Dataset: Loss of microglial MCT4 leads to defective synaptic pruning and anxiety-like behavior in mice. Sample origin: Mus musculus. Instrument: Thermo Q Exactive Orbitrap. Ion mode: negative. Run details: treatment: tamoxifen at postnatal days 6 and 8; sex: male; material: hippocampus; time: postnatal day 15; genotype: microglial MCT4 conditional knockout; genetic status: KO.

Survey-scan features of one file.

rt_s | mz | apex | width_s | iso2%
226 | 85.028 | 3.9e4 | 4 | -
226 | 147.945 | 3.6e4 | 2 | -
226 | 282.207 | 3.5e4 | 3 | -
226 | 72.992 | 3.4e4 | 7 | -
226 | 138.969 | 3.0e4 | 4 | -
226 | 241.940 | 2.4e4 | 2 | -
226 | 122.071 | 2.1e4 | 3 | -
226 | 100.003 | 1.8e4 | 4 | -
227 | 298.878 | 9.9e4 | 2 | -
227 | 196.884 | 9.9e4 | 2 | -
227 | 440.812 | 8.0e4 | 2 | -
227 | 181.939 | 7.0e4 | 2 | -
227 | 452.278 | 7.0e4 | 3 | -
227 | 420.806 | 6.7e4 | 1 | -
227 | 474.792 | 5.6e4 | 1 | -
227 | 518.789 | 5.2e4 | 1 | -
227 | 182.936 | 4.7e4 | 3 | -
227 | 232.924 | 3.9e4 | 3 | -
227 | 520.785 | 3.5e4 | 1 | -
227 | 303.903 | 3.5e4 | 2 | -
227 | 498.783 | 3.2e4 | 2 | -
227 | 286.910 | 3.1e4 | 3 | -
227 | 194.927 | 3.1e4 | 1 | -
227 | 582.377 | 3.0e4 | 4 | -
227 | 136.885 | 2.6e4 | 1 | -
227 | 206.923 | 2.4e4 | 2 | -
227 | 243.902 | 2.1e4 | 1 | -
227 | 97.974 | 2.1e4 | 5 | -
227 | 321.914 | 1.5e4 | 1 | -
227 | 102.054 | 1.4e4 | 6 | -
227 | 260.913 | 9.3e4 | 2 | -
227 | 146.045 | 8.3e4 | 26 | -
227 | 319.884 | 7.7e4 | 2 | -
227 | 294.895 | 7.2e4 | 3 | -
227 | 204.928 | 6.3e4 | 2 | -
227 | 162.887 | 6.0e4 | 5 | -
227 | 140.985 | 4.7e4 | 7 | -
227 | 205.926 | 4.5e4 | 1 | -
227 | 311.168 | 4.1e4 | 2 | -
227 | 319.917 | 3.8e4 | 3 | -
227 | 158.889 | 3.7e4 | 6 | -
227 | 284.914 | 3.4e4 | 2 | -
227 | 202.945 | 3.3e4 | 3 | -
227 | 458.824 | 3.3e4 | 2 | -
227 | 496.787 | 3.2e4 | 2 | -
227 | 78.964 | 3.2e4 | 3 | -
227 | 206.905 | 2.1e4 | 15 | -
227 | 329.288 | 2.1e4 | 2 | -
227 | 420.971 | 2.0e4 | 2 | -
227 | 291.902 | 1.9e4 | 3 | -
228 | 179.943 | 9.6e4 | 4 | -
228 | 290.903 | 9.3e4 | 3 | -
228 | 374.858 | 8.6e4 | 4 | 107
228 | 99.970 | 7.3e4 | 3 | -
228 | 434.824 | 7.1e4 | 3 | -
228 | 204.903 | 6.8e4 | 8 | -
228 | 478.293 | 6.5e4 | 2 | -
228 | 161.888 | 6.0e4 | 5 | -
228 | 298.932 | 5.9e4 | 2 | -
228 | 237.915 | 5.5e4 | 3 | -
228 | 602.346 | 5.5e4 | 2 | -
228 | 301.907 | 5.4e4 | 3 | -
228 | 296.937 | 5.4e4 | 2 | -
228 | 171.138 | 5.3e4 | 2 | -
228 | 514.797 | 5.0e4 | 2 | 91
228 | 234.920 | 4.9e4 | 3 | -
228 | 150.888 | 4.6e4 | 4 | -
228 | 202.902 | 4.1e4 | 11 | -
228 | 255.196 | 3.7e4 | 2 | -
228 | 166.890 | 3.6e4 | 5 | -
228 | 160.888 | 3.5e4 | 8 | -
228 | 100.967 | 3.4e4 | 3 | -
228 | 256.922 | 3.3e4 | 2 | -
228 | 136.885 | 3.1e4 | 3 | -
228 | 317.922 | 2.9e4 | 3 | -
228 | 390.829 | 2.8e4 | 5 | -
228 | 144.976 | 2.7e4 | 3 | -
228 | 253.217 | 2.6e4 | 11 | -
228 | 314.893 | 2.6e4 | 2 | -
228 | 842.550 | 2.6e4 | 2 | -
228 | 299.044 | 2.6e4 | 9 | -
228 | 472.797 | 2.5e4 | 2 | -
228 | 142.977 | 2.5e4 | 3 | -
228 | 396.816 | 2.4e4 | 2 | -
228 | 552.770 | 2.4e4 | 2 | -
228 | 223.118 | 2.4e4 | 6 | -
228 | 143.914 | 2.3e4 | 4 | -
228 | 293.898 | 2.2e4 | 2 | -
228 | 120.895 | 2.2e4 | 4 | -
228 | 274.888 | 2.2e4 | 2 | -
228 | 296.882 | 2.1e4 | 2 | -
228 | 130.086 | 2.0e4 | 2 | -
228 | 259.917 | 1.9e4 | 2 | -
228 | 494.791 | 1.9e4 | 2 | -
228 | 152.885 | 1.7e4 | 4 | -
228 | 336.841 | 1.7e4 | 2 | -
228 | 470.801 | 1.6e4 | 4 | -
228 | 454.832 | 1.5e4 | 4 | -
228 | 299.911 | 1.5e4 | 4 | -
228 | 524.277 | 1.4e4 | 3 | -
